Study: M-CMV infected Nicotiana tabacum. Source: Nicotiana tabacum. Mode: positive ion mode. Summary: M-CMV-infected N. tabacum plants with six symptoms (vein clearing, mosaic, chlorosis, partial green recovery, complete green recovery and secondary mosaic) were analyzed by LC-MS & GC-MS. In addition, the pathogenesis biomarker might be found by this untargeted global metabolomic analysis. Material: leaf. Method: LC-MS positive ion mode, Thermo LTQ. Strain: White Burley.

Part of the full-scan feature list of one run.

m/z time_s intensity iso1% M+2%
380.2 137 1.5e4 41 -
746.2 137 1.3e4 35 -
338.3 137 1.3e4 - -
294.1 137 1.3e4 - -
276.2 138 2.0e4 - -
442.6 138 3.5e4 - -
882.8 138 2.7e4 36 -
488.5 138 1.3e4 - -
342.2 138 1.0e4 - -
366.1 138 1.0e4 - -
256.2 138 5.8e4 - -
351.3 138 5.2e4 - -
322.2 138 2.9e4 - -
245.1 138 1.4e4 - -
255.3 138 1.1e4 - -
303.4 139 3.2e4 - -
356.3 139 1.2e4 - -
459.3 139 1.0e4 - -
409.1 139 2.2e4 - -
236.2 139 2.1e4 - -
281.1 139 1.7e4 - -
407.5 140 2.6e4 - -
635.3 140 2.3e4 - -
408.3 140 2.1e4 - -
213.1 140 2.0e4 - -
284.2 140 1.4e4 - -
253.1 140 1.3e4 - -
726.6 140 1.2e4 30 -
312.2 140 2.5e4 34 -
296.0 140 1.8e4 - -
252.2 140 1.4e4 - -
263.2 140 1.3e4 - -
243.2 141 1.0e4 - -
180.1 141 4.8e4 - -
446.2 141 1.5e4 - -
387.2 141 1.1e4 - -
238.2 141 1.0e4 - -
342.1 141 3.0e4 23 -
144.1 141 1.9e4 - -
268.1 141 1.5e4 - -
347.3 141 1.3e4 - -
86.1 141 1.0e4 - -
85.0 142 2.4e4 - -
176.1 142 1.8e4 - -
293.3 142 1.1e4 - -
118.1 142 3.6e4 - -
400.1 142 1.2e4 - -
310.2 143 1.4e4 - -
121.1 143 1.0e4 - -
174.2 143 5.0e4 - -
117.0 143 1.6e4 - -
442.0 144 5.1e4 - -
265.2 144 2.1e4 - -
295.1 144 5.6e4 - -
190.1 145 2.5e4 - -
340.2 145 3.9e4 21 -
318.2 145 2.5e4 - -
502.2 145 2.0e4 25 -
385.4 145 1.1e4 - -
668.4 145 1.0e4 - -
389.7 146 2.7e4 - -
292.4 146 2.6e4 - -
94.1 146 1.5e4 - -
584.4 146 1.5e4 - -
504.1 146 1.5e4 36 -
519.2 146 1.3e4 - -
583.6 146 2.0e4 - -
509.3 146 1.6e4 39 -
151.1 147 4.3e4 - -
379.2 147 2.2e4 - -
129.1 147 1.5e4 - -
192.1 148 2.7e4 - -
272.3 148 2.3e4 - -
189.1 148 1.7e4 - -
564.4 148 1.4e4 35 -
308.3 148 1.2e4 - -
242.2 148 1.1e4 - -
307.4 148 1.0e4 - -
359.4 148 1.4e4 - -
92.2 148 1.3e4 - -
371.3 148 1.0e4 - -
372.0 149 4.1e4 24 -
193.1 149 2.5e4 - -
377.2 149 2.0e4 25 -
519.2 149 1.9e4 30 -
330.3 149 1.4e4 - -
354.4 149 1.2e4 - -
484.5 149 2.0e4 40 22
125.0 149 1.1e4 - -
496.4 150 2.1e4 34 28
497.5 150 1.9e4 31 24
466.3 150 1.7e4 34 24
295.1 150 4.0e4 - -
482.4 150 2.6e4 - -
162.2 150 2.3e4 - -
483.5 150 1.6e4 - -
416.4 150 1.4e4 - -
400.1 150 1.1e4 - -
194.2 150 3.9e4 - -
583.7 150 2.8e4 16 16
